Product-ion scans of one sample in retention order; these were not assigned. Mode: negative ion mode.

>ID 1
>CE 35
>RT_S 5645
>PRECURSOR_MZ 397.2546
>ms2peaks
151.1294(72),
192.9701(73),
195.1658(120),
292.9732(62),
305.1696(160),
309.3699(52),
331.9842(54),
335.3897(201),
337.0886(87),
343.4066(616),
351.3174(199),
352.1399(170),
353.2414(250),
353.9295(107),
355.1900(52),
362.0497(67),
379.1147(999),
380.0857(164)
$$$$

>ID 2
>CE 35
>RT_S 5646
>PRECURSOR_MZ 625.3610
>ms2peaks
263.2774(93),
309.0886(48),
371.3720(69),
456.6650(49),
481.4391(999),
482.5403(51),
521.2678(56),
541.3774(229),
557.3344(49),
561.2501(58),
564.7193(59),
579.3044(58),
581.3987(223),
588.1451(56),
598.4446(46),
605.2037(62),
607.4201(632),
609.6718(109)
$$$$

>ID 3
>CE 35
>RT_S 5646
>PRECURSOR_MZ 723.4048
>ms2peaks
255.0187(999),
256.2560(560),
391.4636(214),
392.3451(185),
447.7241(179),
466.5220(489),
486.3337(248),
510.2018(360),
559.4269(187),
568.3641(227),
577.5906(306),
593.2668(317),
601.4824(153),
633.4473(294),
650.7497(309),
679.8068(183),
705.4699(152),
706.2978(304)
$$$$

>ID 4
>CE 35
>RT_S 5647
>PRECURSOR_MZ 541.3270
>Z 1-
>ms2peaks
341.3408(11),
475.4912(14),
481.3506(73),
483.4306(999),
487.7656(16),
497.3322(23),
498.8429(11),
521.9022(11),
525.4182(40)
$$$$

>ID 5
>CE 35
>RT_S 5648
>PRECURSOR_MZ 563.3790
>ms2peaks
269.1394(999),
270.0025(95),
310.8715(44),
391.1840(72),
401.3927(28),
405.6943(17),
412.6568(20),
425.4082(54),
431.2653(308),
432.1380(31),
434.7230(21),
443.4296(84),
482.9520(26),
483.7366(27),
517.3108(68),
519.2191(28),
545.0300(59),
545.7200(40)
$$$$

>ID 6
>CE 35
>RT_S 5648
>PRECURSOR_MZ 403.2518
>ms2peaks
149.0620(42),
189.0248(53),
218.8819(61),
245.2601(189),
314.1710(62),
317.0340(49),
323.0546(51),
327.2782(51),
339.2488(43),
357.1345(151),
359.2834(999),
367.2657(61),
368.4106(53),
371.2702(42),
383.3747(34),
385.2988(636),
386.3669(92),
387.2647(892)
$$$$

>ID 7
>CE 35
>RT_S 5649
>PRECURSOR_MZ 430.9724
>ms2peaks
168.9787(701),
231.0434(164),
269.1725(392),
279.2326(126),
280.9934(999),
311.0135(432),
325.3832(313),
331.2755(174),
339.1454(149),
349.6751(136),
369.3537(154),
383.9813(156),
387.2433(377),
411.2239(201),
412.1759(560),
413.2674(565),
414.2799(119),
415.1723(152)
$$$$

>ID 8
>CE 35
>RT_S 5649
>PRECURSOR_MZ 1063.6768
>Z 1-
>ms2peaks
789.2219(243),
865.7120(999),
1019.7549(90),
1042.8126(360),
1044.5166(91)
$$$$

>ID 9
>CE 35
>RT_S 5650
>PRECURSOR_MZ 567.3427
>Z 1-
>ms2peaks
367.7825(10),
507.5383(290),
508.4841(999),
522.0835(23),
532.4346(10),
550.5303(19)
$$$$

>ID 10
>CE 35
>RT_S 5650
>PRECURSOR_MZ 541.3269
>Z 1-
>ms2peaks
346.1022(11),
479.4160(22),
481.4411(188),
482.3456(196),
483.4494(999),
489.5133(17),
497.2150(24),
497.9954(18),
499.3401(39),
507.3180(26),
511.3575(11),
525.4214(88)
$$$$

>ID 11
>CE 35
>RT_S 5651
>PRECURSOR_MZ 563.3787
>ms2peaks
168.9351(15),
255.3186(32),
269.1381(999),
270.1345(183),
285.0854(14),
400.9768(22),
422.2731(18),
425.3732(100),
427.9575(19),
431.2687(211),
432.0325(50),
443.4209(29),
471.4248(28),
477.1931(27),
503.2908(24),
516.9758(95),
519.2622(33),
545.1578(62)
$$$$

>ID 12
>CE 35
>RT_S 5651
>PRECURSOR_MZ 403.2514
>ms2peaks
134.9509(29),
152.9407(89),
179.1900(35),
181.2283(28),
199.0354(45),
205.1962(39),
243.2043(31),
265.2375(48),
333.3445(37),
339.3386(195),
341.4055(30),
357.2859(60),
359.2566(999),
367.2375(43),
375.0355(56),
384.2308(38),
385.4188(537),
387.4218(256)
$$$$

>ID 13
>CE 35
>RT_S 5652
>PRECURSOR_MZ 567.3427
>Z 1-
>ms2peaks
282.2257(27),
283.1913(28),
287.1769(21),
411.3896(37),
455.3070(27),
461.4127(17),
481.6804(42),
484.2545(37),
507.4211(81),
508.5066(207),
509.4221(999),
522.7348(60),
523.4627(24),
525.2724(143),
533.3741(76),
535.3615(18),
551.3016(107),
562.4632(31)
$$$$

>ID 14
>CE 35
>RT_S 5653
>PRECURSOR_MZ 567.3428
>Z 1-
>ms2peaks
281.3456(13),
507.5800(236),
508.3640(999),
532.2178(27),
549.5474(18)
$$$$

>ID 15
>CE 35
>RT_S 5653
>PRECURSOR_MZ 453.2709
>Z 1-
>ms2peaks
407.3310(999),
435.1267(64)
$$$$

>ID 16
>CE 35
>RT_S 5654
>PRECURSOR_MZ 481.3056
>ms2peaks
225.0709(26),
243.1410(18),
255.2673(999),
437.3981(11),
463.2493(34)
$$$$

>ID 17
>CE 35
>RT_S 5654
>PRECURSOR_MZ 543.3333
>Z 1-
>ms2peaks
298.1172(16),
343.2617(13),
401.2313(18),
471.4889(12),
476.1611(12),
481.4688(95),
483.3867(999),
497.2781(31),
498.2586(30),
499.2654(46),
522.4160(15),
525.2742(68),
527.7404(12)
$$$$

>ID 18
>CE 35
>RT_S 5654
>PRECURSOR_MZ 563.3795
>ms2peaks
242.8969(21),
269.1117(999),
270.1888(50),
311.0589(50),
312.2890(16),
391.4100(39),
413.0857(44),
415.5035(14),
431.1973(152),
433.3799(24),
476.5120(20),
505.3992(20),
509.1027(13),
517.2383(154),
519.7017(41),
527.4964(16),
545.2958(47),
546.0527(22)
$$$$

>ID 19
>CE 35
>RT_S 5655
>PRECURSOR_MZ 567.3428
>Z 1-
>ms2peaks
282.2524(20),
507.3330(206),
508.3698(999),
522.3566(25),
532.2644(18),
549.9815(18)
$$$$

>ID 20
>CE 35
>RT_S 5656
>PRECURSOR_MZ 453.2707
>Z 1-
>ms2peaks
407.3632(999),
408.7038(12),
435.2403(48)
$$$$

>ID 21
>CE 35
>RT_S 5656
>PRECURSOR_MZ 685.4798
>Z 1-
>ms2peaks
279.2407(999),
405.4265(39),
415.0845(11),
423.3685(150),
482.7567(15),
608.1619(21),
621.1175(19),
635.8459(26),
649.5811(13),
665.8796(26),
667.1889(73),
667.7999(56),
668.5153(38)
$$$$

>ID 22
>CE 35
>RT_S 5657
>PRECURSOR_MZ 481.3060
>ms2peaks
225.0516(360),
243.0779(173),
256.2700(138),
281.0839(149),
297.1991(70),
301.2243(81),
311.0731(61),
318.9075(49),
391.8009(45),
419.3489(69),
435.3217(999),
437.2045(145),
449.3203(78),
453.2205(56),
454.1770(49),
462.4775(95),
463.4453(369),
464.5275(71)
$$$$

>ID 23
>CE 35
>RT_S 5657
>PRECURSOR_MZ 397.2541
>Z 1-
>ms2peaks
131.0939(182),
187.1689(145),
195.0659(210),
214.1238(108),
256.2059(115),
259.2122(112),
301.2054(113),
307.2190(95),
312.6671(217),
313.3538(270),
325.1630(369),
334.9824(214),
343.3815(999),
353.1864(575),
361.0146(113),
377.2105(245),
379.2939(935),
380.2891(238)
$$$$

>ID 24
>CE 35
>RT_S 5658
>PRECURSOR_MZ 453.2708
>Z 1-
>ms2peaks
407.3535(999),
435.0468(36)
$$$$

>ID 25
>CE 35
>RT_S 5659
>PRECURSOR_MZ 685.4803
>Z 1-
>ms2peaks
255.2955(449),
279.3492(999),
280.2386(16),
405.2339(30),
415.9764(21),
423.2563(206),
431.2709(29),
442.9928(22),
489.1533(15),
545.2180(16),
551.7829(19),
623.4978(29),
639.6693(19),
647.3202(25),
649.6320(23),
657.4366(24),
667.0755(36),
668.5771(29)
$$$$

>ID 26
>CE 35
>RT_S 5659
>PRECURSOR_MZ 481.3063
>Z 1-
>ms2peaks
225.1667(33),
242.9784(17),
255.3123(999),
391.2527(11),
435.3817(29),
437.3435(15),
463.2967(36)
$$$$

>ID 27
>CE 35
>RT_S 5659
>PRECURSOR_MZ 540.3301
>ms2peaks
272.2459(97),
307.2881(70),
331.3937(72),
345.3605(55),
379.3851(69),
453.3828(56),
454.4047(66),
476.2115(59),
477.3397(155),
480.4078(999),
494.3684(57),
496.4761(341),
498.0168(127),
499.4656(88),
506.6597(57),
509.3477(54),
521.6373(121),
522.3589(71)
$$$$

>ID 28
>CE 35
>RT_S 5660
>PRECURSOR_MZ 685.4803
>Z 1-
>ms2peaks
247.1373(12),
255.2917(203),
256.2519(88),
279.3031(999),
396.3380(22),
405.3231(22),
423.3269(94),
430.9630(19),
523.1523(16),
570.5523(14),
582.0751(19),
599.2188(17),
617.9203(24),
625.3111(38),
640.3832(14),
642.8819(17),
643.5656(26),
668.3950(13)
$$$$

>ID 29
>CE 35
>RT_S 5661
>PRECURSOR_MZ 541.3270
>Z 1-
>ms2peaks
481.3683(999)
$$$$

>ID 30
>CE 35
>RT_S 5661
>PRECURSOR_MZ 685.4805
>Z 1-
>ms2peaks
255.2934(291),
279.2738(999),
343.3499(17),
405.0803(20),
423.3545(156),
437.8505(12),
447.4958(22),
499.5198(19),
513.5720(13),
573.4681(16),
590.4998(10),
621.9838(25),
625.3996(10),
641.5892(13),
649.0427(14),
667.5142(18)
$$$$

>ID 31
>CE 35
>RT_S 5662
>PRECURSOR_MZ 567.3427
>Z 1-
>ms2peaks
302.1476(20),
403.4349(15),
415.3322(18),
440.8635(16),
493.1657(34),
495.7567(18),
507.3915(57),
508.5479(421),
509.3796(999),
523.0937(43),
525.4304(84),
533.2327(26),
535.5560(20),
541.6390(42),
551.0202(70),
551.6302(65),
552.7540(50),
555.2703(132)
$$$$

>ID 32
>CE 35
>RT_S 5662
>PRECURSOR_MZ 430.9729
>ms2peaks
159.0558(104),
169.0554(470),
197.1104(310),
230.8176(216),
269.1574(394),
281.0052(601),
311.1137(193),
357.2456(176),
369.4520(136),
375.7617(157),
382.3788(236),
384.0896(277),
387.0788(411),
387.8102(203),
411.0385(180),
412.2664(729),
413.2989(999),
415.7262(134)
$$$$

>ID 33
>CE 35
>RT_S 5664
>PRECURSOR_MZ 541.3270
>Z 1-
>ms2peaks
481.3574(999)
$$$$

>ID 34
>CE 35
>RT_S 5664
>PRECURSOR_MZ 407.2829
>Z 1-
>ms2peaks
343.4037(103),
361.1634(20),
389.3505(999)
$$$$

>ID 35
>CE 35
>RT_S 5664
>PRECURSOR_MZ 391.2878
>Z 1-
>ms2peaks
166.8801(18),
239.1778(14),
283.2444(23),
300.9879(22),
327.3536(178),
329.3745(22),
337.0628(76),
337.6873(20),
341.2299(13),
345.2261(999),
347.4025(23),
371.3408(26),
372.3577(42),
373.3600(648),
374.4470(81),
375.4068(53),
376.1712(16)
$$$$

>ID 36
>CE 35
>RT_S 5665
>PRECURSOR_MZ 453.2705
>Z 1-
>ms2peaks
408.3933(999),
409.7922(18),
435.4655(17),
436.0879(55)
$$$$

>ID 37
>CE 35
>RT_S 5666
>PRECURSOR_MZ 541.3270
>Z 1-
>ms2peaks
481.3701(999)
$$$$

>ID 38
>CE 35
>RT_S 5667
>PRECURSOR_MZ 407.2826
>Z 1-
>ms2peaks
343.3098(75),
361.0893(13),
389.3582(999)
$$$$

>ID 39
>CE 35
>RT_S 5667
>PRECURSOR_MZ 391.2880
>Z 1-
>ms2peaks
186.8691(18),
235.2353(15),
270.8440(12),
293.0263(29),
303.9926(14),
307.1941(38),
317.1461(24),
337.2306(126),
341.1603(18),
345.3347(999),
346.8864(46),
355.3742(50),
365.2952(15),
371.2686(38),
372.7481(148),
373.3613(825),
374.3651(108),
375.3905(58)
$$$$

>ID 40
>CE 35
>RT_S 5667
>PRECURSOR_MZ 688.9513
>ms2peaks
319.2496(19),
328.1641(20),
331.0596(21),
431.1190(22),
526.4671(32),
581.1083(999),
599.2715(14),
605.3378(18),
621.2123(34),
626.3991(20),
642.3135(139),
643.0401(103),
645.5603(21),
656.6182(27),
670.4885(17),
671.4255(22),
672.2834(32),
673.0707(26)
$$$$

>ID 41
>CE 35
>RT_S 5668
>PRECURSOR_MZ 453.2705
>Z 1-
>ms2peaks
200.9832(15),
227.9266(11),
271.2477(11),
408.3353(999),
417.9581(11),
435.6762(29),
436.4278(39)
$$$$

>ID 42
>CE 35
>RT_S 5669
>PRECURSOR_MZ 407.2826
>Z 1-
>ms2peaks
343.3753(87),
389.4342(999)
$$$$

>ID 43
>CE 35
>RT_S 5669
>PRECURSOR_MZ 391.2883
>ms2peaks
118.9153(18),
255.2021(12),
260.2164(29),
261.2638(14),
285.1580(14),
293.2415(28),
299.1229(13),
300.7924(16),
307.3282(18),
327.3674(250),
329.3971(26),
337.3671(75),
345.2878(999),
347.0119(32),
347.7547(16),
359.2926(18),
373.3035(817),
374.3535(60)
$$$$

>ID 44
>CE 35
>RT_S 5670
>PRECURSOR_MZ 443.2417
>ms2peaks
242.9920(124),
255.2301(123),
293.0156(597),
301.3515(107),
327.3943(129),
335.4050(139),
337.3466(129),
351.9110(132),
353.2897(399),
355.4019(118),
357.3592(102),
369.6556(234),
387.4488(449),
397.1447(234),
399.3256(825),
407.4197(177),
424.8873(999),
425.7726(191)
$$$$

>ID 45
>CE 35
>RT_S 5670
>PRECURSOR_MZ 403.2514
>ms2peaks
150.9998(71),
233.0864(55),
235.0941(80),
241.1531(56),
245.9041(69),
251.2191(78),
259.1672(66),
317.0844(129),
349.3814(57),
357.0960(182),
359.4327(276),
367.2694(99),
367.9088(78),
371.0320(71),
383.2038(102),
385.2811(972),
387.3702(999),
397.2109(75)
$$$$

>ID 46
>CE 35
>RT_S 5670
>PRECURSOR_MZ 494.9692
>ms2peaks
298.7021(16),
323.0757(22),
353.3613(14),
431.1461(999),
448.2361(38),
449.2913(12),
450.4156(41),
451.4555(47),
456.4392(31),
457.1362(20),
458.1398(13),
475.8578(23),
476.4765(25),
477.4013(47),
478.8784(31)
$$$$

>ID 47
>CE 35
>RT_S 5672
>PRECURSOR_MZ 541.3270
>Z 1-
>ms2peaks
481.5775(153),
482.4838(999),
496.3646(10),
497.3614(20)
$$$$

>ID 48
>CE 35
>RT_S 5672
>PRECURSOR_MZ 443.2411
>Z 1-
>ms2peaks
243.1937(75),
269.3076(239),
290.3605(104),
293.1165(462),
305.0797(112),
309.2695(72),
313.0513(175),
314.3413(73),
324.0544(173),
339.3301(99),
353.4153(165),
355.4130(77),
387.4500(999),
397.3132(114),
399.3206(247),
406.4261(78),
407.3417(212),
425.3841(516)
$$$$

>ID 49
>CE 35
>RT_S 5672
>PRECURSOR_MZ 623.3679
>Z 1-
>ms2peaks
187.1498(389),
323.1838(160),
367.1750(999),
393.2263(246),
403.3110(203),
435.3416(170),
437.3867(210),
453.0135(301),
453.6535(314),
456.9925(171),
561.5068(245),
577.0154(334),
578.9707(283),
579.6524(216),
587.6039(235),
590.3322(165),
604.3248(290),
605.5370(305)
$$$$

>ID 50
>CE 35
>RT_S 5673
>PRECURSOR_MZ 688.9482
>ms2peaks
238.2232(15),
269.1236(14),
280.9575(27),
381.1768(22),
413.1636(14),
431.1508(41),
442.4182(12),
462.5120(18),
474.9940(26),
581.1269(999),
587.3997(39),
604.4157(36),
620.6254(18),
642.4828(135),
643.1152(75),
644.0606(30),
670.7468(49),
672.2524(28)
$$$$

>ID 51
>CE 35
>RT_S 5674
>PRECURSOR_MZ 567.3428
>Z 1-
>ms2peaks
507.3207(999)
$$$$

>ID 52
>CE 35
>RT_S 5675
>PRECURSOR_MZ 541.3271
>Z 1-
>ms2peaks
482.2964(999),
496.1981(17),
497.3218(12),
524.4940(22)
$$$$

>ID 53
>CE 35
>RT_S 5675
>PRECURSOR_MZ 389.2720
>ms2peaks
343.1517(20),
371.3493(999),
372.3332(107),
373.3568(130),
374.4034(13)
$$$$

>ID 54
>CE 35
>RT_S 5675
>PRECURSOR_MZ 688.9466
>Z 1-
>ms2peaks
280.1852(37),
281.1178(17),
311.1804(25),
330.9155(27),
381.2216(50),
443.4651(18),
534.2526(30),
543.4397(29),
551.6336(24),
557.9168(21),
581.1514(999),
605.2590(17),
617.5766(25),
642.7888(317),
652.4465(19),
670.8752(70),
671.7946(29),
673.3521(49)
$$$$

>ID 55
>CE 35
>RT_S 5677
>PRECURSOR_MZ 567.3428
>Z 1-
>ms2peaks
281.4279(16),
507.3338(999),
523.5319(10),
549.3286(19)
$$$$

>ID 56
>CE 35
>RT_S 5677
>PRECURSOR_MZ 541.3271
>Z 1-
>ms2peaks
256.2009(13),
481.9350(639),
482.5742(999),
498.0663(13),
524.6182(47)
$$$$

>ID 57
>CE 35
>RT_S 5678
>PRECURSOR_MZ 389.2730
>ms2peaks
343.1783(29),
345.1789(11),
371.3015(999),
372.3155(123),
373.3995(99),
374.2570(14)
$$$$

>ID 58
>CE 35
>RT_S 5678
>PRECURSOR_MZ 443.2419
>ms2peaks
193.1055(84),
237.0680(184),
285.3004(84),
293.1111(386),
293.8897(78),
313.1891(95),
337.3474(89),
353.1758(107),
355.3430(130),
371.3242(93),
375.2590(122),
387.3785(999),
389.4705(446),
397.2756(138),
399.3820(339),
407.3850(522),
424.7337(111),
425.4381(431)
$$$$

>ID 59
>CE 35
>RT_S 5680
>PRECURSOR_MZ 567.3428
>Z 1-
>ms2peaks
281.3041(26),
507.3458(999)
$$$$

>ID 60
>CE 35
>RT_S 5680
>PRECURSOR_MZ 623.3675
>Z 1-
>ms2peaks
187.0772(999),
196.9487(136),
231.2063(561),
307.1039(100),
367.2588(695),
453.3322(666),
455.3267(137),
465.0507(229),
470.7228(103),
475.4980(251),
563.5297(167),
576.5984(149),
577.3163(228),
578.4554(311),
591.4472(410),
604.7332(443),
605.9984(850),
615.3779(316)
$$$$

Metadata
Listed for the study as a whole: Petroselinum crispum, blank sample
Acquired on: LTQ-FT (Thermo Fisher Scientific)
This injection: tissue: root; organism: Petroselinum crispum; cultivar: Paramount
Title: LC-MS analysis of parsley
Repository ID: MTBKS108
